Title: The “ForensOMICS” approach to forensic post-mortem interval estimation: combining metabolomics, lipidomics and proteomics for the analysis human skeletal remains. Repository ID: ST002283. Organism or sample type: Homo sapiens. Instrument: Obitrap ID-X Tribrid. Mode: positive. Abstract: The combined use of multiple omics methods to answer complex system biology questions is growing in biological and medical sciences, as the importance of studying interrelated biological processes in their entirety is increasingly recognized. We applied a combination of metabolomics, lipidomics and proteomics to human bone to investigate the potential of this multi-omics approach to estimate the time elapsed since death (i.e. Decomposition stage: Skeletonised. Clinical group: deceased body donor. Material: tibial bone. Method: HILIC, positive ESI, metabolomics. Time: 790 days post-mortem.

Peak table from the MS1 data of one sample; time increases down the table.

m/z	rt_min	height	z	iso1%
906.2561	1.61	1.1e5	1	89
777.2308	1.61	1.1e5	1	66
835.2360	1.61	1.1e5	-	-
524.3725	1.61	1.0e5	-	-
944.7347	1.61	9.7e4	-	-
572.9317	1.61	9.4e4	-	-
981.2755	1.61	9.4e4	1	97
177.1261	1.61	5.9e4	-	-
644.4898	1.62	3.3e5	-	-
578.0763	1.62	2.2e5	-	-
483.3754	1.62	2.2e5	-	-
534.0508	1.62	2.1e5	-	-
628.1926	1.62	2.1e5	1	53
631.4939	1.62	1.7e5	1	53
596.3754	1.62	1.4e5	3	98
702.2108	1.62	1.4e5	1	63
599.8792	1.62	1.3e5	-	-
583.0732	1.62	1.3e5	-	-
882.6622	1.62	1.3e5	-	-
778.5458	1.62	1.1e5	-	-
764.5701	1.62	1.1e5	-	-
152.4389	1.62	1.0e5	-	-
607.7615	1.62	9.1e4	-	-
512.4139	1.62	8.6e4	-	-
776.2291	1.62	8.5e4	-	-
701.4072	1.62	8.5e4	-	-
738.5464	1.62	8.4e4	-	-
170.1181	1.62	8.3e4	-	-
170.1222	1.62	8.0e4	-	-
597.7491	1.62	8.0e4	-	-
636.4426	1.62	8.0e4	3	94
165.8653	1.62	7.7e4	-	-
152.3275	1.62	7.6e4	-	-
165.8617	1.62	7.3e4	-	-
762.5567	1.62	7.3e4	-	-
623.3840	1.62	7.3e4	-	-
980.2742	1.62	6.9e4	-	-
464.6323	1.62	6.7e4	-	-
711.3769	1.63	1.1e5	-	-
706.4930	1.63	8.3e4	-	-
839.6225	1.63	7.8e4	-	-
624.1352	1.64	7.1e4	-	-
770.6339	1.65	3.4e5	1	64
793.6062	1.65	3.1e5	-	-
698.5398	1.65	2.8e5	-	-
726.6071	1.65	2.8e5	1	32
814.6595	1.65	2.7e5	1	49
580.5132	1.65	2.6e5	1	37
682.5798	1.65	2.4e5	-	-
594.4921	1.65	2.4e5	1	41
522.4349	1.65	2.4e5	-	-
492.3224	1.65	2.4e5	-	-
478.4456	1.65	2.4e5	-	-
687.4333	1.65	2.4e5	-	-
737.5436	1.65	2.3e5	-	-
624.5032	1.65	2.3e5	-	-
475.2957	1.65	2.3e5	-	-
566.4605	1.65	2.3e5	-	-
792.5607	1.65	2.1e5	-	-
536.4506	1.65	2.1e5	-	-
888.6949	1.65	2.0e5	-	-
610.4874	1.65	2.0e5	-	-
858.6862	1.65	2.0e5	-	-
668.5299	1.65	2.0e5	-	-
371.1009	1.65	1.9e5	-	-
492.4251	1.65	1.8e5	-	-
558.4150	1.65	1.8e5	-	-
872.7002	1.65	1.7e5	-	-
478.4097	1.65	1.7e5	-	-
536.4017	1.65	1.7e5	-	-
580.4764	1.65	1.7e5	-	-
576.4635	1.65	1.7e5	-	-
536.4869	1.65	1.7e5	-	-
828.6745	1.65	1.6e5	-	-
518.3702	1.65	1.6e5	-	-
784.6538	1.65	1.6e5	-	-
868.6439	1.65	1.5e5	-	-
555.3517	1.65	1.5e5	-	-
607.3890	1.65	1.5e5	-	-
737.4999	1.65	1.5e5	-	-
508.4197	1.65	1.4e5	-	-
554.1741	1.65	1.4e5	-	-
464.3937	1.65	1.3e5	-	-
687.5083	1.65	1.2e5	-	-
594.5272	1.65	1.2e5	-	-
840.6302	1.65	1.2e5	-	-
550.4658	1.65	1.2e5	-	-
634.1385	1.65	1.0e5	-	-
754.4081	1.65	1.0e5	-	-
548.4264	1.65	1.0e5	-	-
974.7722	1.65	9.5e4	-	-
371.3150	1.65	9.4e4	-	-
836.5861	1.65	8.6e4	-	-
506.4401	1.65	8.1e4	-	-
880.1126	1.65	7.7e4	-	-
391.2839	1.65	7.0e4	-	-
858.6485	1.66	2.6e5	-	-
654.5140	1.66	2.3e5	-	-
672.5016	1.66	2.1e5	1	57
425.2141	1.66	1.6e5	-	-
448.2896	1.66	1.3e5	-	-
422.3473	1.66	9.9e4	-	-
520.3536	1.67	2.0e5	-	-
473.3167	1.67	2.0e5	-	-
589.4589	1.67	1.8e5	-	-
329.1586	1.67	1.5e5	-	-
903.6776	1.67	1.5e5	-	-
831.6581	1.67	1.3e5	-	-
477.4134	1.67	1.2e5	-	-
553.3881	1.67	1.1e5	-	-
628.5227	1.67	9.2e4	-	-
389.3622	1.68	2.2e5	-	-
406.3884	1.68	1.3e5	-	-
369.1250	1.68	1.2e5	-	-
259.1532	1.68	1.2e5	-	-
378.3208	1.68	7.7e4	-	-
493.3260	1.68	6.8e4	-	-
149.0228	1.69	1.9e5	-	-
270.2783	1.70	1.7e5	-	-
504.3816	1.70	1.6e5	-	-
538.5173	1.70	1.2e5	-	-
284.2941	1.70	1.1e5	-	-
328.2652	1.70	7.5e4	-	-
570.9214	1.72	3.3e5	-	-
902.6748	1.72	3.0e5	-	-
688.4971	1.72	3.0e5	-	-
447.4037	1.72	2.9e5	-	-
397.3289	1.72	2.1e5	-	-
163.0749	1.72	1.9e5	-	-
455.3705	1.72	1.6e5	-	-
244.1901	1.72	1.5e5	-	-
173.1321	1.72	1.4e5	-	-
325.2248	1.72	1.3e5	-	-
191.1425	1.72	1.1e5	-	-
226.1795	1.73	3.2e5	-	-
598.4872	1.73	3.2e5	-	-
471.3659	1.73	3.1e5	-	-
758.5967	1.73	3.1e5	-	-
499.3965	1.73	3.0e5	-	-
155.0463	1.73	3.0e5	-	-
946.7006	1.73	2.9e5	1	54
990.7271	1.73	2.8e5	1	57
918.6689	1.73	2.8e5	1	51
507.2705	1.73	2.6e5	-	-
874.6432	1.73	2.6e5	1	41
727.5341	1.73	2.5e5	-	-
830.6176	1.73	2.4e5	-	-
786.5906	1.73	2.3e5	1	51
209.1530	1.73	2.1e5	-	-
515.3908	1.73	2.0e5	-	-
742.5652	1.73	2.0e5	1	41
133.1008	1.73	1.8e5	-	-
463.3985	1.73	1.7e5	-	-
409.3710	1.73	1.6e5	-	-
323.2109	1.73	1.5e5	-	-
351.1797	1.73	1.4e5	-	-
693.4530	1.73	1.3e5	-	-
189.1117	1.73	1.3e5	-	-
846.6493	1.73	1.2e5	-	-
466.3728	1.73	1.1e5	-	-
874.6816	1.73	1.1e5	1	68
354.2846	1.73	1.0e5	-	-
519.4045	1.73	9.7e4	-	-
467.2783	1.73	9.6e4	-	-
518.4036	1.73	9.4e4	-	-
512.3779	1.74	3.0e5	2	45
962.6956	1.74	2.6e5	1	56
457.3501	1.74	2.1e5	-	-
501.3755	1.74	1.9e5	-	-
633.4638	1.74	1.4e5	1	54
685.4768	1.74	1.1e5	-	-
329.0042	1.75	2.2e5	-	-
299.2573	1.75	1.5e5	-	-
777.5682	1.76	2.4e5	-	-
327.0071	1.76	2.3e5	-	-
355.2814	1.76	1.5e5	-	-
756.5315	1.76	1.3e5	-	-
725.0128	1.77	3.4e5	-	-
366.2845	1.77	3.2e5	-	-
444.3319	1.77	3.1e5	-	-
370.2949	1.77	2.9e5	-	-
203.0907	1.77	2.9e5	-	-
408.3315	1.77	2.7e5	-	-
821.5950	1.77	2.7e5	-	-
429.3180	1.77	2.6e5	-	-
487.3594	1.77	2.5e5	-	-
531.3849	1.77	2.4e5	-	-
799.5538	1.77	2.2e5	-	-
407.3358	1.77	2.2e5	-	-
493.3488	1.77	2.2e5	-	-
712.5060	1.77	2.2e5	-	-
642.5129	1.77	2.0e5	-	-
628.3820	1.77	1.9e5	-	-
385.2929	1.77	1.9e5	-	-
526.4560	1.77	1.9e5	-	-
654.4500	1.77	1.8e5	-	-
532.3526	1.77	1.7e5	-	-
400.3063	1.77	1.7e5	-	-
690.5196	1.77	1.6e5	-	-
465.3177	1.77	1.4e5	-	-
